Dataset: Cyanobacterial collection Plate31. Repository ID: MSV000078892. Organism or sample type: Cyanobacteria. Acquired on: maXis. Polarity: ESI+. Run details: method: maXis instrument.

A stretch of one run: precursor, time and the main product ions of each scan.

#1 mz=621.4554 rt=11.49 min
mzs = [619.6435, 618.6281, 582.7111, 468.5148, 249.9386, 619.5887, 173.1209, 618.6718, 485.5659, 553.5781, 581.6843, 583.6886, 522.7697, 415.3456, 309.2887, 616.6069, 146.1689, 537.4313, 268.2013, 510.5026, 581.5705, 516.5109, 191.1739, 402.4535, 185.1127, 251.2400, 341.2956, 353.0224, 584.6468, 617.6750, 208.1818, 399.4482, 411.4239, 450.4281, 553.3732, 395.4046];
intensities = [100, 72, 69, 68, 62, 62, 59, 59, 55, 55, 54, 54, 51, 49, 48, 48, 46, 46, 43, 43, 42, 41, 40, 40, 39, 39, 39, 39, 39, 39, 38, 38, 38, 38, 38, 38];

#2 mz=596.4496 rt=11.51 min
mzs = [593.5262, 593.4673, 249.1986, 362.9982, 324.2587, 69.0597, 548.7250, 158.9993, 425.2233, 553.4816, 168.0902, 491.4273, 233.1918, 577.5582, 191.1445, 430.3486, 156.1656, 413.3555, 453.6840, 525.6696, 569.0229, 305.8614, 442.8205, 91.0722, 256.2259, 320.7915, 367.2929, 560.6172, 568.5720, 594.5374, 140.0771, 150.1189, 168.1367, 207.1373, 281.1918, 501.0129];
intensities = [100, 78, 76, 74, 73, 69, 69, 68, 68, 68, 66, 66, 65, 65, 64, 64, 62, 62, 62, 62, 62, 61, 61, 59, 58, 58, 58, 58, 58, 58, 57, 57, 57, 57, 57, 57];

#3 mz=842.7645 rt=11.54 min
mzs = [449.3602, 450.3634, 452.5166, 453.5150, 416.3850, 226.9557, 451.3669, 445.3459, 517.3698, 566.8782, 635.8568, 840.6801, 400.6765, 376.1493, 417.3842, 657.4508, 158.9603, 596.4053, 288.2042, 775.6266, 283.2890, 339.1450, 839.7617, 122.0967, 325.1702, 445.3977, 361.2841, 420.3082, 840.7506, 247.1329, 451.0184, 182.0885, 307.1457, 321.2880, 492.2328, 704.3702];
intensities = [100, 25, 22, 14, 13, 8, 7, 7, 6, 6, 6, 5, 5, 5, 5, 5, 5, 4, 4, 4, 4, 4, 4, 4, 4, 4, 4, 4, 4, 4, 4, 4, 4, 4, 4, 4];

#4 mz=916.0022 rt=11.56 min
mzs = [522.6880, 523.6901, 524.6887, 523.4780, 551.3506, 608.3776, 394.4714, 395.4735, 520.6622, 846.8158];
intensities = [100, 50, 11, 3, 3, 2, 2, 2, 2, 2];

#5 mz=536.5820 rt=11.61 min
mzs = [534.0043, 273.7522, 221.0168, 535.0047, 228.1881, 146.1805, 497.4726, 534.1302, 453.9416, 469.4913, 330.1395, 520.7225, 469.5357, 533.7277, 534.6881, 465.5175, 214.9510, 451.9815, 464.5260, 534.7323, 180.1392, 308.3480, 333.2536, 157.0614, 496.3983, 147.1423, 534.7634];
intensities = [100, 89, 85, 82, 81, 79, 79, 74, 71, 71, 69, 69, 68, 68, 65, 64, 61, 61, 60, 60, 58, 58, 58, 56, 56, 54, 54];

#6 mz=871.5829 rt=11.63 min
mzs = [593.3778, 594.3857, 592.3721, 533.3491, 595.3657, 535.3280, 534.3447, 226.9943, 596.3499, 536.3293, 718.5872, 869.7180, 483.4108, 634.9842, 535.2074, 265.7198, 503.3280, 617.5249, 868.8524, 869.8403, 115.1059, 717.9739, 869.0083, 430.9787, 345.2899, 554.4497, 438.2906, 297.8208, 479.4019, 111.1326, 343.2182, 398.9187, 534.1029, 550.8655, 158.9954, 305.2203];
intensities = [100, 56, 56, 52, 46, 41, 23, 22, 17, 16, 11, 10, 9, 8, 8, 8, 8, 7, 7, 7, 7, 7, 7, 7, 6, 6, 6, 6, 6, 6, 6, 6, 6, 6, 6, 6];

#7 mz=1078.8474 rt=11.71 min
mzs = [685.4362, 686.4396, 416.3862, 687.4456, 1075.7013, 1074.6899, 226.9518, 413.2694, 418.2468, 1076.7064, 417.3853, 419.2563, 293.2690, 413.3497, 418.1724, 1014.7523, 817.4221, 379.9067, 743.9354, 412.2903, 233.1436, 701.4117, 821.4329, 535.3058, 415.2013, 1075.9019, 109.0727, 514.2166, 681.4111, 819.4598, 945.6391, 431.1094, 554.8809, 576.0870, 272.2066, 1073.6862];
intensities = [100, 28, 17, 16, 15, 15, 14, 13, 13, 10, 9, 8, 7, 7, 7, 7, 6, 6, 6, 6, 6, 6, 6, 6, 5, 5, 5, 5, 5, 5, 5, 5, 5, 5, 5, 5];

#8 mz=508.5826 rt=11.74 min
mzs = [284.3421, 320.0610, 506.4550, 286.3520, 469.4383, 246.2511, 152.1702, 340.4090, 485.2070, 491.9469, 428.0964, 158.9871, 244.8476, 178.0558, 278.9702, 406.0188, 254.9184, 280.3315, 318.0523, 501.3103, 285.3391, 308.3728, 256.3058, 303.0310, 371.2190, 475.5662, 298.3647, 200.2269, 217.1737, 452.2683, 479.0057, 501.0786];
intensities = [100, 46, 39, 29, 28, 28, 27, 27, 25, 25, 24, 24, 24, 23, 23, 23, 22, 22, 22, 22, 22, 22, 21, 21, 21, 21, 21, 20, 20, 20, 20, 20];

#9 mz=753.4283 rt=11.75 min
mzs = [685.5498, 686.5532, 333.9388, 687.5526, 710.4944, 711.4928, 158.9921, 709.4991, 749.6466, 749.6084, 712.5114, 751.6115, 265.7143, 346.2049, 286.3587, 357.2725, 422.3545, 488.5888, 751.0814, 406.9980, 590.5146, 94.0836, 125.9559, 547.5399, 684.4185, 690.9532, 751.6516, 489.9315, 750.9014, 423.3367, 571.3834, 178.1567, 353.9246, 617.0598, 713.4987, 500.3571];
intensities = [100, 23, 15, 14, 13, 12, 9, 9, 9, 7, 7, 7, 6, 5, 5, 5, 5, 5, 5, 5, 5, 5, 5, 5, 5, 5, 5, 5, 4, 4, 4, 4, 4, 4, 4, 4];

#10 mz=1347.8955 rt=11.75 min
mzs = [685.5506, 686.5524, 687.5505, 686.6737, 431.0064, 226.9871, 682.5712, 548.5836, 686.9050, 566.9721, 690.0065, 664.5437, 362.2822, 704.5331, 448.0032, 125.0796, 810.4678, 311.9939, 686.8532, 988.9188, 611.5988, 909.6510, 595.4825, 616.1949, 685.7354, 765.0499, 1299.8604, 263.1800, 317.9707, 703.5811, 815.7062, 641.1965, 690.6393, 793.6085, 989.9187, 990.9860];
intensities = [100, 46, 10, 5, 5, 4, 4, 4, 4, 4, 4, 4, 3, 3, 3, 3, 3, 3, 3, 3, 3, 3, 3, 3, 3, 3, 3, 3, 3, 3, 3, 3, 3, 3, 3, 3];

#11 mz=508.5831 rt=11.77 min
mzs = [227.0312, 102.1305, 505.6868, 308.2606, 345.9412, 464.6605, 172.1775, 445.1469, 260.2777, 474.4838, 506.4845, 254.8884, 351.1177, 413.8093, 442.1785, 329.3297, 285.2360, 312.1978, 421.8900, 506.7418, 505.5218, 149.9061, 168.0470, 329.3550, 466.5264, 368.2517, 432.0078, 443.4476, 498.1821, 267.8270, 281.2795, 369.9190];
intensities = [100, 72, 64, 60, 59, 57, 56, 56, 54, 53, 52, 50, 49, 49, 48, 47, 46, 46, 46, 46, 44, 43, 43, 42, 42, 41, 41, 41, 41, 40, 40, 40];

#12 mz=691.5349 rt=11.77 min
mzs = [688.6746, 687.6684, 689.6750, 159.0140, 591.6303, 227.0293, 688.9470, 279.3300, 686.7231, 196.1859, 499.0933, 663.6806, 410.3665, 353.0175, 185.2164, 610.2113, 180.1452, 326.3240, 353.3554, 370.2675, 688.9941, 245.2411, 270.2823, 409.4155, 579.5884, 354.3702, 688.5317, 506.3815, 686.6772, 687.8264, 133.1407, 179.1607, 647.9202, 135.1210, 363.0675, 373.3676];
intensities = [100, 98, 25, 10, 9, 9, 8, 7, 7, 7, 7, 7, 6, 6, 6, 6, 6, 6, 6, 6, 6, 5, 5, 5, 5, 5, 5, 5, 5, 5, 5, 5, 5, 5, 5, 5];

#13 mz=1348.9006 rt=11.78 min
mzs = [685.6651, 686.6711, 687.6604, 988.0514, 665.8265, 1260.1278, 370.8423, 681.6771, 393.6687, 689.6787, 685.4509, 1218.3452, 474.5185, 682.6694, 941.1346, 448.0873, 605.6910, 635.1196, 988.9174, 1271.3523, 897.6991, 561.3375, 640.9822, 989.1401, 227.0298, 458.5127, 678.3455, 686.4884, 690.3323, 329.0264, 681.6939, 684.9456, 819.7375, 1046.1401, 653.0986, 663.6737];
intensities = [100, 69, 23, 12, 11, 7, 7, 7, 6, 6, 6, 6, 6, 6, 6, 6, 6, 6, 6, 6, 5, 5, 5, 5, 5, 5, 5, 5, 5, 5, 5, 5, 5, 5, 5, 5];

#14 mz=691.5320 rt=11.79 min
mzs = [687.6724, 688.6750, 689.6803, 227.0300, 217.0013, 357.3506, 661.7429, 159.1302, 467.0104, 295.2889, 510.1806, 670.8782, 175.1686, 445.4936, 489.4838, 159.0148, 203.1367, 551.2044, 149.0697, 505.2022, 537.6013, 621.6357, 684.8917, 648.7852, 119.0884, 391.4031, 270.2771, 409.4538, 659.7113, 138.0880, 174.1564, 522.7653, 551.7233, 628.6681, 662.7209, 321.3145];
intensities = [100, 37, 16, 9, 8, 8, 8, 8, 7, 7, 7, 7, 7, 7, 7, 7, 7, 7, 7, 7, 7, 7, 7, 7, 6, 6, 6, 6, 6, 6, 6, 6, 6, 6, 6, 6];

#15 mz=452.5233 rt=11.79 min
mzs = [450.5090, 172.0991, 449.5137, 218.1719, 443.9027, 171.0869, 261.1179, 450.3636, 266.2637, 318.0083, 173.1147, 138.0927, 369.7065, 371.2881, 397.3404, 406.1055, 413.4102];
intensities = [100, 87, 56, 53, 46, 42, 39, 39, 36, 36, 36, 35, 34, 34, 32, 31, 31];

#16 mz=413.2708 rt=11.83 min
mzs = [371.2990, 280.7486, 410.4746, 376.7805, 244.0232, 343.2474, 138.1051, 346.0781, 176.0191, 161.1463, 162.1535, 224.7490, 374.3310, 411.3925, 235.2020, 247.2897, 393.2188, 234.9608, 259.2987, 343.2805];
intensities = [100, 75, 74, 72, 71, 67, 64, 64, 59, 58, 54, 54, 54, 54, 52, 52, 52, 51, 51, 51];

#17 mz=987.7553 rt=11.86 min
mzs = [733.6396, 734.6559, 226.9899, 869.6954, 921.8644, 732.6053, 731.6259, 922.8407, 653.8951, 320.2287, 179.2160, 201.9093, 239.2814, 391.0956, 508.6553, 238.2623, 123.1394, 935.1496, 242.9302, 384.2181, 733.5402, 416.2824, 791.0160, 510.6594, 767.6520, 871.6508, 221.2082, 307.1966, 314.3226, 409.3108, 577.5432, 981.7488, 381.3248, 449.4164, 521.9839, 570.9754];
intensities = [100, 92, 72, 49, 49, 47, 46, 44, 43, 42, 41, 40, 40, 39, 39, 38, 37, 37, 37, 37, 37, 36, 36, 35, 35, 35, 34, 34, 34, 34, 34, 34, 34, 34, 34, 34];

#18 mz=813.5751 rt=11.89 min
mzs = [535.3643, 536.3559, 534.3529, 811.6997, 226.9784, 539.3610, 809.7982, 103.0914, 402.3428, 539.3152, 152.1683, 717.6077, 727.6235, 178.1361, 150.1543, 277.1855, 146.1452, 263.2163, 454.2487, 681.5701, 91.0677, 419.4525, 473.0103, 517.1122, 545.5640, 745.7358, 811.8276, 406.1404, 533.3920, 536.2919, 541.9068, 810.9346, 367.2938, 197.1610, 261.1473, 455.4287];
intensities = [100, 61, 55, 22, 20, 17, 14, 13, 13, 12, 12, 12, 12, 12, 11, 11, 11, 11, 11, 11, 11, 11, 10, 10, 10, 10, 10, 10, 10, 10, 10, 10, 10, 9, 9, 9];

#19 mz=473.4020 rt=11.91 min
mzs = [195.1660, 196.1696, 471.2717, 150.1556, 384.9088, 471.4849, 258.2886, 62.9891, 221.0742, 172.1697, 458.3914, 470.5531, 471.2010, 135.1263, 344.7334, 437.7258, 409.2686, 433.4717, 326.9732, 429.6797, 337.1072, 471.5313, 192.1512, 193.0960, 262.3287, 176.1476, 324.7275, 367.2535];
intensities = [100, 37, 25, 14, 13, 13, 13, 12, 12, 12, 12, 12, 12, 12, 12, 11, 11, 11, 11, 10, 10, 10, 10, 10, 10, 10, 10, 10];

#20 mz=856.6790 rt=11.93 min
mzs = [853.9477, 854.9364, 291.2927, 853.8983, 853.8419, 585.6422, 599.6243, 159.0158, 159.1378, 563.6638, 243.1613, 350.8361, 725.0760, 360.3852, 355.3507, 365.0396, 852.3102, 765.8549, 347.2845, 374.7065, 199.1197, 255.2426, 303.2744, 297.2658, 226.2095, 425.4978, 852.8031, 494.7204, 721.7781, 854.7986, 166.1772, 368.1810, 466.6808, 191.2252, 263.2161, 689.5777];
intensities = [100, 49, 46, 42, 42, 37, 34, 30, 29, 29, 29, 29, 28, 28, 27, 26, 26, 26, 25, 25, 25, 25, 25, 24, 24, 24, 24, 23, 23, 23, 22, 22, 22, 21, 21, 21];

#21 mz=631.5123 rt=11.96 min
mzs = [631.5042, 629.4636, 226.9530, 629.4010, 430.9173, 176.1172, 628.4647, 465.2417, 599.4771, 628.4094, 379.3026, 484.2492, 293.2353, 362.8807, 624.6819, 627.3909, 161.0878, 449.2473, 477.3716, 362.9227, 584.2994, 165.0882, 222.2315, 240.1548, 376.2169, 410.3009, 629.5397, 236.1009, 305.1248, 169.0678, 327.2341, 375.2489, 563.4750, 606.9570, 235.1355, 293.0956];
intensities = [100, 14, 14, 11, 9, 9, 8, 8, 7, 6, 6, 6, 6, 6, 6, 6, 5, 5, 5, 5, 5, 5, 5, 5, 5, 5, 5, 5, 5, 5, 5, 5, 5, 5, 5, 5];

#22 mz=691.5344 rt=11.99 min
mzs = [687.4251, 661.5112, 688.4426, 226.9487, 689.4648, 479.4781, 205.0771, 243.1245, 276.2472, 442.2342, 594.5471, 659.4782, 421.1756, 660.4883, 280.1476, 383.3572, 669.3964, 59.0016, 266.1075, 398.2059, 420.8856, 620.9613, 658.8924, 681.0529, 287.1461, 464.7499, 219.9881, 409.3255, 238.1141, 335.2366, 546.3211, 689.3936, 688.6465, 146.1150, 294.6887, 400.2045];
intensities = [100, 99, 94, 92, 58, 56, 54, 54, 54, 54, 54, 53, 52, 52, 51, 50, 50, 48, 48, 46, 46, 46, 46, 46, 45, 45, 44, 44, 43, 43, 43, 43, 42, 41, 41, 41];

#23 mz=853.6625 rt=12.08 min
mzs = [585.5477, 226.9873, 291.2437, 586.5483, 851.7519, 159.9939, 362.9979, 851.7108, 596.5226, 823.9709, 736.9993, 242.9691, 841.5118, 307.2126, 343.2072, 556.7580, 179.1719, 370.2694, 252.2455, 480.3306, 215.2732, 243.9856, 367.3529, 547.4141, 249.1445, 481.8586, 849.6900, 250.1949, 373.3089, 597.6072, 760.8342, 833.7007, 107.9806, 133.0138, 141.1530, 284.2801];
intensities = [100, 83, 48, 30, 28, 25, 23, 22, 21, 20, 20, 19, 18, 18, 17, 17, 17, 17, 16, 16, 16, 16, 16, 16, 16, 16, 16, 15, 15, 15, 15, 15, 15, 15, 15, 15];

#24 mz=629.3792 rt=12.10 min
mzs = [629.3749, 627.4606, 503.7439, 107.0890, 627.5120, 276.1492, 312.2902, 180.0717, 340.9136, 372.2400, 255.2261, 301.2169, 426.2202, 447.2053, 584.8932, 442.0812, 120.0796, 181.0907, 311.3066, 317.2445, 338.2510, 493.2971, 168.0968, 299.3133, 308.2927, 342.3629, 373.2789, 583.4022, 268.9407, 437.2780, 465.5202, 227.1306, 409.3555, 563.4675, 570.7900, 626.0079];
intensities = [100, 19, 11, 10, 10, 9, 8, 8, 8, 8, 8, 8, 8, 8, 7, 7, 7, 7, 7, 7, 7, 7, 7, 7, 7, 7, 7, 7, 7, 7, 7, 7, 7, 7, 7, 7];

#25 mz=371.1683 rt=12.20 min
mzs = [369.3764, 368.4221, 62.9186, 159.1158, 206.9915, 243.1653, 65.0326, 119.0797, 152.0529, 135.0502, 105.0653, 107.0846, 144.0943, 309.2149, 135.1196, 235.1358, 340.2113, 140.0545, 129.0698, 328.2485, 369.4351, 329.2516, 237.2432, 260.1454, 272.1218, 368.2044, 369.2624, 81.0751, 135.0248];
intensities = [100, 86, 76, 72, 72, 70, 69, 69, 69, 68, 66, 65, 64, 64, 62, 62, 62, 61, 59, 59, 57, 55, 54, 54, 54, 54, 53, 51, 47];

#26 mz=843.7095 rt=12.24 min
mzs = [433.3458, 434.3488, 841.6924, 843.7090, 451.3575, 435.3600, 565.2476, 161.1357, 504.2510, 839.6656, 226.9579, 503.2429, 175.1499, 547.4802, 585.4769, 193.1311, 585.4405, 801.3101, 566.2520, 587.4559, 592.4287, 339.2086, 159.1072, 839.5054, 564.2708, 161.1215, 521.2396, 227.9512, 517.2722, 178.0034, 291.2076, 498.9025, 448.2180, 519.3519, 529.4421, 840.9949];
intensities = [100, 44, 25, 25, 19, 11, 11, 10, 10, 9, 9, 9, 9, 8, 8, 7, 7, 7, 7, 7, 7, 7, 7, 6, 6, 6, 6, 6, 6, 6, 6, 6, 5, 5, 5, 5];

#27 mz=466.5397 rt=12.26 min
mzs = [466.5345, 242.2847, 214.2570, 361.8745, 447.7951, 433.2549, 270.3174, 322.7487, 228.9550, 198.9935, 389.7450, 97.1035, 158.9661, 271.3324, 107.9724, 443.4761, 394.3199, 215.2653, 409.9600, 423.0750, 226.9568, 464.4649, 329.2238, 462.0062, 240.2730, 90.9709, 148.8614, 305.0114, 342.7353, 300.1715, 337.2778, 464.2755, 243.9464, 436.9711];
intensities = [100, 8, 3, 3, 3, 3, 2, 2, 2, 2, 2, 2, 2, 2, 2, 2, 2, 2, 2, 2, 2, 2, 2, 2, 2, 2, 2, 2, 2, 2, 2, 2, 1, 1];

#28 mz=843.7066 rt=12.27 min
mzs = [433.3434, 434.3449, 451.3546, 843.7052, 435.3559, 841.6913, 521.2623, 522.5979, 362.9240, 504.2481, 452.3762, 841.5220, 172.1124, 181.1283, 586.4532, 324.2127, 497.3548, 217.1293, 432.8366, 291.1977, 760.1049, 510.6873, 777.5826, 548.2654, 839.7833, 367.1943, 615.5804, 577.5193, 331.1840, 565.2745, 175.1545, 434.4026, 172.8887, 453.3503, 471.0894, 517.2684];
intensities = [100, 30, 17, 14, 13, 11, 5, 4, 4, 4, 4, 3, 3, 3, 3, 3, 3, 3, 3, 3, 3, 3, 3, 3, 3, 3, 3, 3, 3, 3, 3, 3, 3, 3, 3, 3];

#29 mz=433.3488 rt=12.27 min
mzs = [433.3448, 226.9549, 158.9620, 430.4425, 347.2355, 430.7936, 201.0905, 158.9259, 431.2150, 135.1131, 233.1540, 320.8565, 350.7772, 425.4978, 372.3109, 431.3847, 322.2376, 389.1676, 184.8945, 227.9585, 430.2529];
intensities = [100, 48, 16, 14, 13, 13, 12, 12, 11, 9, 9, 9, 9, 9, 8, 8, 8, 8, 7, 7, 7];

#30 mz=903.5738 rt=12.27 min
mzs = [903.5611, 494.5630, 495.5669, 538.2567, 537.2471, 625.2701, 565.2349, 626.2798, 496.5805, 885.5620, 522.2604, 886.5619, 566.2415, 503.2458, 226.9484, 539.2602, 900.5736, 519.2275, 816.5359, 492.2403, 362.9240, 597.4604, 901.5738, 634.8783, 333.1681, 521.2468, 567.2473, 452.4758, 504.2498, 393.4746, 607.2693, 899.6549, 608.2519, 566.8835, 477.2787, 770.8624];
intensities = [100, 88, 41, 39, 32, 28, 24, 24, 20, 20, 19, 17, 17, 16, 15, 13, 13, 13, 12, 12, 12, 11, 11, 11, 11, 10, 10, 10, 10, 9, 9, 9, 9, 9, 9, 9];

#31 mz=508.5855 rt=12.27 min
mzs = [508.5788, 433.3336, 371.1529, 506.4848, 506.5635, 464.5350, 436.3882, 141.0695, 307.2120, 102.0965, 278.1838, 379.3211, 505.2932, 263.1433, 373.1408, 99.0271, 269.3164, 268.2788, 506.3608, 277.1226, 505.2239, 230.0978, 256.2989, 467.3861, 143.0907, 308.3223, 90.9766, 413.2831, 469.3717, 133.1011, 228.1096, 246.2233, 439.1446, 505.4997];
intensities = [100, 11, 8, 7, 7, 7, 6, 6, 6, 6, 6, 6, 6, 5, 5, 5, 5, 5, 5, 5, 5, 4, 4, 4, 4, 4, 4, 4, 4, 4, 4, 4, 4, 4];

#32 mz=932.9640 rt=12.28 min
mzs = [522.5977, 523.6008, 524.6086, 928.7311, 395.2888, 591.2666, 929.7737, 579.3525, 344.1257, 252.1452, 408.5026, 242.1337, 503.3335, 515.5335, 397.2657, 640.0841, 473.3686, 520.4435, 522.5023, 123.1170, 293.1786, 191.0946, 521.5065, 522.3386, 644.3610, 794.5272, 446.2718, 156.1308, 277.1789, 466.5479, 521.6111, 563.2554, 632.4485, 249.0137, 317.7235, 417.3227];
intensities = [100, 36, 10, 5, 5, 5, 5, 5, 4, 4, 4, 4, 4, 4, 4, 4, 4, 4, 4, 4, 4, 4, 4, 4, 4, 4, 4, 3, 3, 3, 3, 3, 3, 3, 3, 3];

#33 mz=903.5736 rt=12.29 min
mzs = [903.5648, 494.5666, 625.2609, 495.5773, 538.2574, 565.2432, 626.2717, 607.2560, 226.9515, 537.2465, 608.2881, 504.2424, 503.2427, 539.2610, 582.2891, 770.8112, 566.2357, 783.0250, 885.5566, 521.2441, 887.5717, 899.6641, 494.2740, 362.9254, 466.2338, 900.6328, 770.8477, 900.5461, 540.2684, 522.2800, 531.0951, 199.0975, 294.9433, 566.8875, 901.6432, 203.1790];
intensities = [100, 54, 29, 24, 23, 21, 20, 18, 17, 15, 14, 13, 13, 13, 10, 10, 9, 9, 9, 9, 9, 8, 8, 8, 8, 8, 7, 7, 7, 7, 7, 7, 7, 7, 7, 7];

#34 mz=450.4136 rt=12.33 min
mzs = [450.4080, 378.3221, 379.3134, 134.0985, 226.9571, 190.1595, 307.2299, 447.2882, 243.9460, 250.1868, 418.4462, 447.3720, 210.1298, 225.1677, 228.9614, 322.2401, 385.1777, 173.1377, 200.2197, 360.0525, 383.0051, 144.8317, 387.2898, 289.8184, 306.2317, 317.1353, 174.9309, 189.1492, 228.2368, 244.9106, 268.2596, 380.3299, 135.1007, 447.7325, 197.2094, 282.2152];
intensities = [100, 21, 11, 10, 8, 7, 6, 5, 5, 5, 5, 5, 5, 4, 4, 4, 4, 4, 4, 4, 4, 4, 4, 4, 4, 4, 4, 4, 4, 4, 4, 4, 4, 4, 4, 4];

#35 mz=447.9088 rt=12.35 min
mzs = [378.3195, 379.3204, 190.1627, 311.9292, 226.9545, 319.1516, 445.4028, 378.4036, 379.2092, 389.9577, 243.9377, 171.8725, 425.3506, 105.0008, 445.5160, 178.9895, 134.0928, 215.0116, 310.1987, 354.9536, 235.2711, 313.9677, 235.1338, 434.3723, 343.1928, 446.3523, 228.2362, 266.1821, 311.2792, 323.2392, 324.9984, 62.9205, 158.9666, 107.9766, 387.3916, 445.2885];
intensities = [100, 36, 22, 20, 18, 18, 17, 17, 16, 16, 15, 14, 14, 14, 14, 14, 13, 13, 13, 13, 13, 13, 13, 13, 12, 12, 12, 12, 12, 12, 12, 12, 12, 12, 12, 11];

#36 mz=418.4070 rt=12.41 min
mzs = [216.9462, 355.0282, 416.2028, 254.0054, 274.0931, 298.3251, 322.3009, 317.2524, 354.0351, 364.3215, 203.1394, 250.1407, 275.1320, 416.4221, 206.1375, 272.7207, 246.3087, 315.1460, 416.4541];
intensities = [100, 96, 94, 88, 88, 88, 88, 86, 86, 84, 80, 78, 76, 75, 71, 71, 69, 67, 65];

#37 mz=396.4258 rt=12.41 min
mzs = [394.4157, 340.4121, 158.9978, 357.2125, 271.1617, 324.3322, 114.1041, 392.1802, 284.3367, 312.3860, 393.3439, 341.4197, 393.2662, 279.3209, 320.9608, 394.4725, 248.7544, 197.1475, 216.9667, 369.0131, 394.2839, 394.2516, 337.3318, 329.2976];
intensities = [100, 94, 58, 45, 44, 44, 39, 39, 38, 37, 37, 36, 35, 33, 33, 33, 32, 31, 31, 31, 31, 30, 29, 28];

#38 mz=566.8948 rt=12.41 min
mzs = [158.9914, 362.9843, 226.9929, 183.1496, 261.2090, 109.9040, 90.9939, 146.1573, 236.2030, 319.2550, 119.1090, 211.1890, 214.2108, 564.6909, 184.1584, 229.0691, 294.9930, 415.3708, 509.5689, 133.1236, 197.1644, 355.3734, 213.1896, 430.9870, 130.0936, 418.4798, 525.3107, 189.2008, 225.2025, 548.6239, 236.0899, 296.3688, 227.9980, 288.2935, 363.9906, 563.9603];
intensities = [100, 90, 89, 60, 57, 53, 41, 41, 40, 40, 40, 40, 40, 40, 38, 38, 38, 38, 38, 37, 37, 37, 37, 37, 36, 36, 36, 35, 35, 35, 34, 34, 34, 34, 34, 34];
